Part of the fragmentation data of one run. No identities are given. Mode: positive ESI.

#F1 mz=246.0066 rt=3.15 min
mass | intensity
54.982 | 13
68.980 | 48
72.981 | 9
81.020 | 6
82.992 | 17
83.966 | 8
96.997 | 7
100.897 | 5
109.046 | 14
111.094 | 11
113.908 | 9
115.016 | 100
123.166 | 8
127.100 | 5
131.966 | 9
134.067 | 8
147.061 | 6
159.907 | 12
161.921 | 37
164.074 | 5
169.050 | 9
190.090 | 6
204.983 | 5
216.175 | 5
218.114 | 26
222.874 | 6
229.117 | 5
235.923 | 6

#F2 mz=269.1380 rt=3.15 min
mass | intensity
56.993 | 21
69.007 | 9
69.982 | 5
70.992 | 12
81.069 | 11
83.060 | 8
87.970 | 9
96.124 | 5
99.005 | 100
100.037 | 66
103.122 | 5
109.045 | 6
123.022 | 3
128.005 | 3
138.977 | 7
156.969 | 3
158.129 | 31
229.172 | 3
251.999 | 5
252.953 | 9

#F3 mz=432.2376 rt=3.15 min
mass | intensity
68.919 | 5
72.989 | 6
83.046 | 3
98.948 | 7
100.064 | 5
107.075 | 3
118.982 | 100
129.115 | 6
135.083 | 53
210.113 | 4
235.167 | 4
345.190 | 4
361.174 | 5
361.942 | 10
391.007 | 3
414.264 | 10
415.325 | 4

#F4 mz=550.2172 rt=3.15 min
mass | intensity
149.041 | 21
149.996 | 20
167.108 | 44
167.950 | 25
221.109 | 77
222.150 | 72
223.108 | 40
223.963 | 42
225.053 | 38
226.047 | 46
227.007 | 37
227.867 | 36
239.094 | 99
239.760 | 28
240.126 | 53
241.057 | 100
242.041 | 51
282.995 | 21
295.098 | 30
296.135 | 35
297.127 | 34
299.162 | 22
300.121 | 25
301.073 | 62
301.956 | 25
370.024 | 33
371.102 | 39
372.162 | 56

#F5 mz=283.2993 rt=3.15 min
mass | intensity
54.920 | 11
87.993 | 36
142.089 | 100

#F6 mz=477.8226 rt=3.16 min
mass | intensity
150.098 | 27
151.069 | 36
167.024 | 100
182.147 | 27
221.026 | 44
222.098 | 79
223.113 | 48
226.885 | 80
239.001 | 29
240.855 | 59
296.157 | 27
297.084 | 68
297.954 | 34
298.302 | 28
299.794 | 27
300.319 | 27
301.048 | 64
302.081 | 35
315.049 | 34
315.797 | 30
338.861 | 29
371.168 | 46
371.741 | 33
372.146 | 96
410.900 | 37
440.840 | 36
457.179 | 34
460.384 | 43

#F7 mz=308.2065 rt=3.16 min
mass | intensity
56.997 | 42
58.947 | 59
66.997 | 19
82.975 | 13
86.964 | 10
90.983 | 25
95.063 | 15
98.883 | 13
101.047 | 100
108.997 | 15
115.012 | 34
117.146 | 13
121.104 | 68
122.084 | 25
129.035 | 44
135.125 | 11
157.010 | 10
158.994 | 16
171.115 | 14
175.136 | 13
195.810 | 11
197.085 | 12
214.159 | 18
232.845 | 11
262.126 | 32
273.140 | 17
280.028 | 13
291.124 | 28

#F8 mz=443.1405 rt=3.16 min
mass | intensity
57.033 | 7
70.984 | 10
121.086 | 4
139.093 | 15
149.083 | 3
185.076 | 25
203.072 | 100
238.986 | 3
240.061 | 4

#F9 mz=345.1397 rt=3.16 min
mass | intensity
56.944 | 8
69.002 | 12
87.989 | 7
97.012 | 8
100.973 | 6
111.001 | 6
125.101 | 6
140.002 | 5
147.041 | 9
149.061 | 6
155.031 | 5
184.967 | 6
198.972 | 5
204.076 | 40
204.933 | 10
209.075 | 7
214.760 | 5
217.195 | 6
219.187 | 6
222.068 | 100
231.211 | 6
240.909 | 6
272.932 | 9
280.954 | 6
298.997 | 9
301.150 | 6
327.320 | 13
328.007 | 11

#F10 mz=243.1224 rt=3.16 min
mass | intensity
57.009 | 40
71.051 | 25
80.932 | 28
82.986 | 17
84.892 | 19
94.958 | 31
97.033 | 12
102.059 | 32
105.076 | 14
113.047 | 100
118.942 | 19
123.123 | 37
133.043 | 14
135.154 | 16
145.180 | 13
147.102 | 20
149.064 | 13
159.095 | 17
169.126 | 15
187.002 | 17
197.042 | 18
201.128 | 19
201.825 | 18
207.167 | 24
214.914 | 20
217.254 | 19
220.084 | 18
226.129 | 16

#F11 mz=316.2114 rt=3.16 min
mass | intensity
54.950 | 100
56.971 | 98
83.111 | 44
86.985 | 33
91.023 | 25
91.998 | 23
93.072 | 24
123.149 | 24
139.074 | 37
140.086 | 26
141.822 | 22
149.082 | 26
149.939 | 37
152.050 | 38
157.064 | 30
159.023 | 26
192.868 | 30
203.998 | 86
216.236 | 69
220.920 | 23
226.034 | 31
227.123 | 64
245.225 | 35
257.036 | 21
260.024 | 43
263.231 | 46
281.262 | 21
298.270 | 50

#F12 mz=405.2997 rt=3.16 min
mass | intensity
57.045 | 24
71.017 | 100
99.037 | 26
114.120 | 15
149.039 | 50
173.042 | 13
179.004 | 15
222.162 | 25
224.098 | 23
224.989 | 35
225.983 | 57
226.789 | 28
227.182 | 25
228.095 | 33
239.157 | 21
240.084 | 19
241.083 | 34
242.073 | 30
276.958 | 22
295.248 | 17
297.079 | 21
297.903 | 43
298.302 | 15
302.153 | 17
314.023 | 20
316.265 | 30
347.208 | 18
387.267 | 25

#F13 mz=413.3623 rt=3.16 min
mass | intensity
71.013 | 45
81.089 | 31
85.024 | 45
108.909 | 16
111.075 | 49
115.085 | 28
126.968 | 18
129.109 | 55
141.959 | 18
145.034 | 24
151.185 | 19
171.003 | 54
189.065 | 34
203.222 | 32
210.089 | 28
212.898 | 21
213.213 | 15
227.157 | 19
229.077 | 20
234.904 | 15
243.897 | 17
269.039 | 23
292.895 | 16
301.114 | 100
341.282 | 16
373.684 | 16
385.285 | 24
395.202 | 48

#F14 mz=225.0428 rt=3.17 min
mass | intensity
54.924 | 100
72.968 | 20
83.049 | 49
209.083 | 5

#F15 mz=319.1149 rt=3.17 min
mass | intensity
44.933 | 6
56.977 | 14
69.028 | 8
70.976 | 7
89.106 | 10
90.903 | 9
99.020 | 100
99.953 | 7
109.067 | 8
113.039 | 10
121.011 | 25
125.148 | 8
149.069 | 13
163.010 | 9
173.133 | 10
185.046 | 9
207.139 | 6
216.993 | 6
224.930 | 15
231.276 | 10
243.266 | 6
259.119 | 32
262.970 | 5
266.115 | 5
273.253 | 13
291.188 | 21
301.247 | 24
308.776 | 10

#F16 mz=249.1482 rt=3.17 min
mass | intensity
56.959 | 52
58.963 | 18
67.061 | 9
81.048 | 13
86.065 | 13
95.021 | 9
105.052 | 10
107.095 | 17
109.112 | 19
118.092 | 55
119.046 | 12
123.074 | 11
125.048 | 10
129.153 | 9
133.014 | 18
135.130 | 15
137.000 | 18
145.013 | 10
149.138 | 14
160.081 | 19
161.090 | 100
163.072 | 14
164.935 | 9
175.080 | 16
193.153 | 39
203.127 | 16
213.174 | 11
231.238 | 24

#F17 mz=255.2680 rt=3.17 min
mass | intensity
55.063 | 71
56.986 | 100
68.967 | 100
70.951 | 45
82.977 | 70
85.041 | 52
93.077 | 37
94.998 | 81
97.119 | 81
99.021 | 63
111.013 | 74
114.119 | 71
121.073 | 44
123.146 | 31
126.969 | 32
131.171 | 30
134.920 | 46
136.989 | 58
139.097 | 56
142.101 | 81
143.031 | 38
177.141 | 45
195.096 | 42
199.126 | 50
201.143 | 31
210.922 | 44
219.155 | 33
237.076 | 37

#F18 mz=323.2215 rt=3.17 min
mass | intensity
59.022 | 83
82.969 | 66
85.036 | 43
97.057 | 44
105.019 | 70
109.083 | 54
120.942 | 85
123.075 | 58
126.959 | 71
128.084 | 59
128.853 | 42
131.130 | 61
133.142 | 100
163.119 | 83
165.153 | 56
177.133 | 69
185.058 | 42
204.960 | 41
210.936 | 44
213.192 | 82
226.969 | 69
244.977 | 41
249.199 | 40
263.001 | 65
277.185 | 46
287.302 | 56
304.967 | 68
305.329 | 57

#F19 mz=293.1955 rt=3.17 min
mass | intensity
56.924 | 51
70.965 | 21
72.024 | 11
83.030 | 13
101.123 | 100
102.090 | 92
111.129 | 14
115.117 | 25
121.092 | 13
136.953 | 15
157.105 | 98
158.813 | 17
161.004 | 50
161.931 | 12
164.106 | 25
171.204 | 78
176.969 | 17
203.057 | 26
211.878 | 33
217.088 | 12
219.988 | 12
221.079 | 59
235.127 | 12
236.168 | 12
238.115 | 42
248.163 | 14
250.206 | 15
276.103 | 50

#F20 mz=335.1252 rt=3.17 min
mass | intensity
89.010 | 55
104.900 | 42
111.105 | 34
115.022 | 44
116.035 | 32
120.908 | 100
136.089 | 57
140.013 | 31
143.101 | 36
149.025 | 34
150.054 | 57
150.952 | 36
157.023 | 48
185.122 | 67
204.801 | 40
211.255 | 35
216.196 | 37
219.861 | 41
221.151 | 49
241.054 | 32
242.258 | 37
260.058 | 45
273.228 | 41
275.829 | 36
277.323 | 72
295.343 | 31
303.890 | 52
319.266 | 34

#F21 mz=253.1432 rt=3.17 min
mass | intensity
54.936 | 14
56.976 | 66
58.943 | 11
69.010 | 26
81.076 | 16
83.077 | 17
85.047 | 17
95.064 | 37
96.978 | 31
98.976 | 82
107.040 | 14
109.142 | 20
111.046 | 23
119.017 | 11
123.071 | 29
135.171 | 10
137.034 | 16
141.024 | 44
147.045 | 17
151.038 | 20
161.051 | 11
163.157 | 11
179.092 | 32
197.091 | 100
198.974 | 13
207.213 | 22
229.209 | 13
235.163 | 13

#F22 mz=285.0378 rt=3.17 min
mass | intensity
54.951 | 45
56.976 | 43
62.929 | 40
69.036 | 25
70.975 | 25
81.010 | 27
82.992 | 16
84.948 | 19
87.978 | 66
89.020 | 28
94.980 | 20
99.038 | 91
102.984 | 23
111.123 | 24
141.034 | 17
142.052 | 60
143.029 | 63
144.066 | 70
159.959 | 100
163.062 | 19
213.100 | 33
216.139 | 32
222.954 | 23
225.068 | 21
244.071 | 28
267.066 | 20
268.782 | 39
269.088 | 24

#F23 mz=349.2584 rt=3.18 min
mass | intensity
57.003 | 41
58.980 | 8
81.015 | 12
86.032 | 4
91.033 | 7
99.013 | 8
100.015 | 9
108.973 | 7
112.992 | 6
119.042 | 6
121.150 | 4
128.994 | 6
135.112 | 5
144.142 | 5
147.027 | 100
149.046 | 26
161.009 | 9
169.962 | 6
203.013 | 5
227.070 | 5
228.952 | 27
261.178 | 6
271.181 | 5
285.297 | 5
298.207 | 5
302.791 | 5
305.253 | 6
331.164 | 20

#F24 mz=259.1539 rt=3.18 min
mass | intensity
54.961 | 17
81.041 | 17
85.032 | 16
86.069 | 16
95.134 | 14
99.033 | 27
101.082 | 22
110.999 | 26
118.962 | 11
123.051 | 15
129.015 | 22
132.960 | 16
136.941 | 15
146.952 | 11
156.972 | 15
158.922 | 47
167.003 | 14
168.818 | 13
171.155 | 11
175.077 | 22
189.066 | 13
194.976 | 16
199.117 | 25
213.207 | 27
215.083 | 43
217.209 | 16
241.091 | 20
259.153 | 100

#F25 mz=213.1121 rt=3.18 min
mass | intensity
45.935 | 13
55.019 | 9
56.957 | 44
58.011 | 12
69.014 | 15
69.996 | 7
70.898 | 21
71.999 | 7
72.983 | 9
77.064 | 16
80.994 | 12
82.951 | 10
84.907 | 10
88.084 | 19
92.990 | 8
95.046 | 100
105.033 | 20
108.117 | 9
110.033 | 8
113.992 | 12
120.947 | 8
130.019 | 8
140.170 | 6
140.871 | 58
158.041 | 23
161.183 | 6
186.205 | 34
196.051 | 11

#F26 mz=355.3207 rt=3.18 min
mass | intensity
56.968 | 4
70.994 | 4
72.934 | 64
85.030 | 4
91.048 | 62
268.866 | 19
284.999 | 100
337.207 | 4

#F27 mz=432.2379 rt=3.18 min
mass | intensity
57.031 | 34
69.001 | 15
70.978 | 66
85.041 | 58
98.938 | 100
110.978 | 10
113.989 | 21
119.063 | 93
120.020 | 56
129.981 | 13
132.972 | 12
135.040 | 29
135.982 | 11
148.990 | 70
208.776 | 20
209.132 | 16
210.971 | 41
261.173 | 11
287.177 | 11
317.018 | 14
320.913 | 10
340.175 | 14
344.289 | 12
362.995 | 22
413.278 | 14
414.860 | 11
415.278 | 14
416.248 | 12

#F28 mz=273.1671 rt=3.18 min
mass | intensity
56.995 | 89
68.989 | 34
71.096 | 59
85.066 | 50
88.987 | 47
95.076 | 94
97.002 | 40
105.005 | 100
107.003 | 41
111.003 | 35
119.061 | 59
122.996 | 55
129.018 | 54
134.861 | 37
143.157 | 39
146.872 | 39
163.036 | 62
165.184 | 41
173.006 | 46
191.133 | 40
199.123 | 57
201.195 | 49
202.974 | 46
213.012 | 45
214.960 | 66
218.973 | 42
229.027 | 60
257.112 | 100

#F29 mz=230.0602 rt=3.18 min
mass | intensity
54.928 | 41
56.995 | 40
69.090 | 32
81.038 | 20
82.978 | 15
85.113 | 27
88.022 | 23
93.056 | 16
95.046 | 22
96.958 | 19
100.055 | 99
101.090 | 100
108.013 | 64
108.956 | 79
111.103 | 25
113.986 | 34
115.139 | 18
121.020 | 34
124.893 | 20
130.122 | 23
147.985 | 36
149.100 | 23
156.163 | 24
177.135 | 32
184.027 | 23
195.002 | 15
202.259 | 32
212.226 | 25

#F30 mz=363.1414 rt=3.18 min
mass | intensity
56.986 | 59
82.999 | 4
90.898 | 12
95.021 | 3
98.862 | 4
107.014 | 3
139.930 | 3
148.978 | 100
153.024 | 3
158.957 | 4
164.886 | 5
174.978 | 5
188.899 | 5
199.006 | 6
201.150 | 4
201.928 | 4
219.125 | 4
232.929 | 5
242.791 | 4
250.868 | 15
281.105 | 4
295.036 | 5
302.870 | 6
307.192 | 3
317.048 | 5
317.732 | 6
321.069 | 3
327.262 | 4

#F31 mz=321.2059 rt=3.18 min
mass | intensity
57.015 | 9
74.957 | 11
95.119 | 11
99.004 | 100
105.024 | 9
121.030 | 28
123.017 | 9
133.088 | 9
135.077 | 11
136.968 | 20
148.918 | 33
160.976 | 8
163.041 | 7
170.958 | 13
177.085 | 11
184.861 | 13
189.212 | 10
207.087 | 12
211.039 | 17
215.151 | 9
222.921 | 8
226.899 | 9
229.056 | 8
257.074 | 16
259.175 | 7
285.291 | 9
293.187 | 10
303.155 | 13

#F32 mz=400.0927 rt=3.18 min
mass | intensity
54.992 | 43
58.038 | 51
71.071 | 63
82.963 | 53
83.996 | 27
87.944 | 96
98.953 | 29
101.047 | 77
102.078 | 92
111.074 | 43
112.070 | 37
129.077 | 71
140.998 | 34
147.176 | 30
199.032 | 71
199.914 | 83
213.049 | 96
214.085 | 100
214.991 | 88
241.111 | 78
258.775 | 48
277.044 | 41
279.871 | 35
330.820 | 39
354.264 | 37
365.243 | 34
382.055 | 40
383.334 | 36

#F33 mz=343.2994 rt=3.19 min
mass | intensity
56.952 | 18
71.035 | 12
74.982 | 19
83.050 | 15
86.012 | 9
91.081 | 34
92.952 | 11
95.016 | 10
99.082 | 14
101.032 | 12
105.055 | 72
107.020 | 12
108.984 | 15
121.113 | 12
124.945 | 33
135.063 | 10
142.821 | 22
163.009 | 100
199.069 | 13
202.068 | 14
220.119 | 30
240.116 | 22
254.998 | 10
269.076 | 10
283.241 | 14
287.283 | 12
307.227 | 14
326.865 | 13

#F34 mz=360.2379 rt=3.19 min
mass | intensity
57.040 | 9
72.984 | 6
85.001 | 8
88.048 | 10
98.928 | 73
100.053 | 21
101.132 | 46
102.103 | 8
105.120 | 16
115.033 | 20
140.865 | 5
142.074 | 29
144.844 | 5
151.020 | 5
163.008 | 100
186.102 | 5
212.753 | 5
227.196 | 6
234.169 | 4
239.088 | 16
240.137 | 6
249.907 | 6
270.928 | 6
289.052 | 6
307.299 | 6
325.018 | 8
341.790 | 8
343.062 | 8

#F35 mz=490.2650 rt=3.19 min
mass | intensity
71.989 | 12
96.943 | 11
99.006 | 100
99.880 | 17
109.060 | 16
123.885 | 16
134.941 | 30
147.142 | 16
212.217 | 14
221.938 | 12
233.062 | 14
234.894 | 26
241.296 | 15
258.946 | 12
313.142 | 19
349.090 | 14
369.358 | 15
385.218 | 17
388.047 | 15
391.107 | 13
400.448 | 15
401.753 | 14
404.486 | 11
405.979 | 13
414.463 | 13
419.149 | 16
420.395 | 15
422.144 | 15

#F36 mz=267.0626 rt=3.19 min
mass | intensity
54.930 | 27
57.004 | 100
71.045 | 30
81.051 | 68
82.945 | 27
84.951 | 62
92.990 | 25
95.116 | 57
97.081 | 54
99.022 | 65
104.890 | 23
109.128 | 54
111.113 | 44
119.070 | 27
121.108 | 37
123.128 | 51
125.139 | 46
133.044 | 23
135.164 | 24
147.148 | 22
148.992 | 34
150.949 | 22
179.126 | 26
202.981 | 22
209.077 | 24
213.024 | 30
231.053 | 25
249.094 | 63

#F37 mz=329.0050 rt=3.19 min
mass | intensity
57.051 | 6
80.968 | 5
82.995 | 6
90.977 | 100
98.982 | 30
100.004 | 4
109.081 | 4
133.119 | 4
135.099 | 4
149.001 | 43
201.093 | 4
203.039 | 4
223.000 | 18
226.847 | 4
227.203 | 4
238.920 | 4
240.042 | 5
240.999 | 14
249.069 | 4
267.294 | 6
277.188 | 6

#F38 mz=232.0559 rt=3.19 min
mass | intensity
54.938 | 22
56.910 | 11
73.009 | 24
80.971 | 15
90.996 | 20
95.045 | 22
96.993 | 19
99.062 | 100
100.023 | 63
100.877 | 30
104.964 | 49
109.063 | 21
123.050 | 23
144.125 | 15
149.936 | 41
150.929 | 12
154.925 | 14
161.045 | 19
169.212 | 23
179.046 | 20
185.934 | 14
189.046 | 16
196.879 | 11
202.171 | 15
204.004 | 63
214.060 | 21
222.045 | 14
229.845 | 13

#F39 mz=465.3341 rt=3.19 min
mass | intensity
68.918 | 22
91.002 | 39
111.137 | 12
141.831 | 18
155.892 | 13
168.929 | 28
179.101 | 53
216.778 | 14
222.038 | 14
223.084 | 100
266.955 | 33
280.062 | 14
288.260 | 14
323.318 | 13
343.209 | 23
344.835 | 15
357.395 | 15
360.947 | 15
362.031 | 15
362.864 | 45
363.226 | 27
369.938 | 19
375.993 | 15
392.974 | 57
404.186 | 13
420.346 | 21
428.207 | 25
448.225 | 37

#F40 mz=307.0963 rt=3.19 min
mass | intensity
54.908 | 11
57.000 | 40
58.954 | 65
71.025 | 13
81.034 | 21
84.883 | 11
90.974 | 22
101.094 | 100
109.049 | 9
115.146 | 17
120.955 | 77
121.883 | 12
129.038 | 32
133.112 | 15
145.173 | 17
151.966 | 14
153.162 | 11
159.092 | 10
159.980 | 13
167.986 | 10
175.072 | 16
185.059 | 15
209.147 | 11
214.096 | 15
239.076 | 13
249.089 | 34
258.728 | 12
290.103 | 19

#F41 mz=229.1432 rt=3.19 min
mass | intensity
54.938 | 7
56.928 | 4
69.048 | 16
83.022 | 7
88.032 | 5
97.074 | 3
100.055 | 100
107.978 | 36
108.947 | 5
110.974 | 3
114.144 | 17
115.055 | 9
151.020 | 4

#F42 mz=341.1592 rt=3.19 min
mass | intensity
54.934 | 13
56.917 | 3
73.039 | 45
91.046 | 46
98.948 | 100
324.934 | 14

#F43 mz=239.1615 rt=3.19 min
mass | intensity
54.997 | 6
56.971 | 30
59.065 | 9
66.972 | 7
69.036 | 10
73.021 | 31
81.006 | 19
89.068 | 34
90.927 | 52
95.096 | 12
97.095 | 11
105.026 | 31
109.073 | 13
111.106 | 7
121.074 | 13
123.052 | 22
133.021 | 7
137.062 | 10
155.025 | 6
161.079 | 15
162.918 | 14
165.027 | 10
179.019 | 6
182.931 | 7
193.009 | 7
203.120 | 11
211.047 | 6
221.093 | 100

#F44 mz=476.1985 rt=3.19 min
mass | intensity
73.088 | 15
90.999 | 15
149.007 | 15
150.986 | 15
167.053 | 16
220.918 | 28
221.977 | 26
223.080 | 49
223.973 | 17
225.060 | 26
226.857 | 64
228.045 | 17
239.259 | 31
240.266 | 43
241.094 | 26
242.013 | 26
261.264 | 13
285.983 | 14
296.089 | 14
297.149 | 37
298.106 | 28
299.775 | 23
300.085 | 19
301.106 | 28
301.978 | 47
358.073 | 19
372.116 | 100
410.848 | 14

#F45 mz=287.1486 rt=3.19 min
mass | intensity
54.959 | 21
56.928 | 10
62.953 | 11
68.932 | 30
80.982 | 11
82.985 | 8
99.103 | 100
111.113 | 49
115.022 | 7
117.079 | 11
124.986 | 20
135.122 | 8
159.188 | 9
160.982 | 17
161.938 | 30
162.908 | 7
184.931 | 7
199.103 | 10
213.042 | 12
217.239 | 7
218.105 | 11
225.014 | 8
226.232 | 15
229.245 | 10
235.911 | 7
241.182 | 14
269.017 | 25
269.765 | 9

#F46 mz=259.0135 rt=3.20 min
mass | intensity
54.937 | 16
68.992 | 23
70.984 | 19
86.037 | 16
94.900 | 19
99.011 | 30
101.128 | 37
111.058 | 59
114.035 | 17
128.881 | 27
133.141 | 15
142.069 | 14
143.133 | 18
156.928 | 27
158.979 | 100
167.027 | 27
171.071 | 17
173.123 | 18
175.171 | 39
185.006 | 32
199.057 | 16
202.891 | 17
213.177 | 68
214.871 | 23
215.172 | 17
217.187 | 19
230.997 | 17
241.118 | 47

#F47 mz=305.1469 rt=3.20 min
mass | intensity
56.975 | 6
69.048 | 8
70.930 | 5
81.037 | 4
82.977 | 7
85.029 | 4
90.908 | 4
95.094 | 6
109.023 | 10
111.057 | 13
112.096 | 9
113.131 | 5
119.089 | 4
120.987 | 5
123.031 | 7
135.065 | 10
136.946 | 4
149.074 | 4
159.013 | 4
161.070 | 4
163.082 | 5
164.029 | 100
164.989 | 8
203.159 | 6
217.033 | 4
258.992 | 11
269.035 | 5
287.283 | 10

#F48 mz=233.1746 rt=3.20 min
mass | intensity
45.016 | 15
54.898 | 19
56.896 | 100
58.918 | 49
68.998 | 47
93.041 | 15
95.122 | 13
99.088 | 16
101.105 | 12
107.089 | 21
108.981 | 29
123.089 | 24
132.975 | 15
135.171 | 19
144.995 | 32
147.128 | 14
148.978 | 21
151.084 | 20
158.984 | 33
161.131 | 28
162.927 | 30
171.163 | 37
173.099 | 21
177.053 | 25
187.025 | 39
191.021 | 22
205.088 | 58
215.118 | 55

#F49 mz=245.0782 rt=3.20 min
mass | intensity
54.952 | 39
57.047 | 13
69.061 | 11
83.017 | 33
84.909 | 10
85.979 | 23
97.038 | 11
99.025 | 39
109.078 | 15
114.054 | 13
121.112 | 19
133.148 | 15
135.058 | 14
139.952 | 10
144.957 | 49
149.133 | 11
160.846 | 76
162.966 | 100
175.047 | 14
178.970 | 14
181.027 | 23
199.088 | 10
204.053 | 73
214.885 | 14
217.017 | 65
222.081 | 95
227.163 | 23
234.952 | 13

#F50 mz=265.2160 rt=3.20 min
mass | intensity
54.942 | 28
56.972 | 91
58.954 | 32
68.963 | 67
70.973 | 32
72.970 | 28
81.037 | 40
82.961 | 30
95.077 | 85
96.970 | 32
104.935 | 40
109.032 | 39
121.092 | 48
123.038 | 69
135.043 | 34
145.049 | 31
147.195 | 36
148.977 | 100
159.067 | 49
162.848 | 34
167.057 | 29
177.016 | 70
201.134 | 50
205.162 | 33
219.040 | 35
222.817 | 30
229.031 | 32
247.214 | 51

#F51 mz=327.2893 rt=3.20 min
mass | intensity
57.022 | 7
58.951 | 5
66.920 | 5
81.004 | 4
85.120 | 8
94.995 | 15
98.977 | 100
109.004 | 4
113.000 | 4
132.987 | 3
148.992 | 3
153.009 | 17
170.859 | 4
175.016 | 11
199.066 | 3
211.080 | 4
214.877 | 6
228.054 | 4
229.083 | 5
232.983 | 27
251.055 | 11
255.002 | 3
308.921 | 6
309.265 | 4

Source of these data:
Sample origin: Homo sapiens
MS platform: Orbitrap Eclipse
Method: MS/MS in quadrupole linear ion trap
Material: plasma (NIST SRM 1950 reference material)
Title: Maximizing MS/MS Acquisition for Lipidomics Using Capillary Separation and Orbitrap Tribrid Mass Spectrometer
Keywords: lipidomics, nanoLC, tribrid instrument
MassIVE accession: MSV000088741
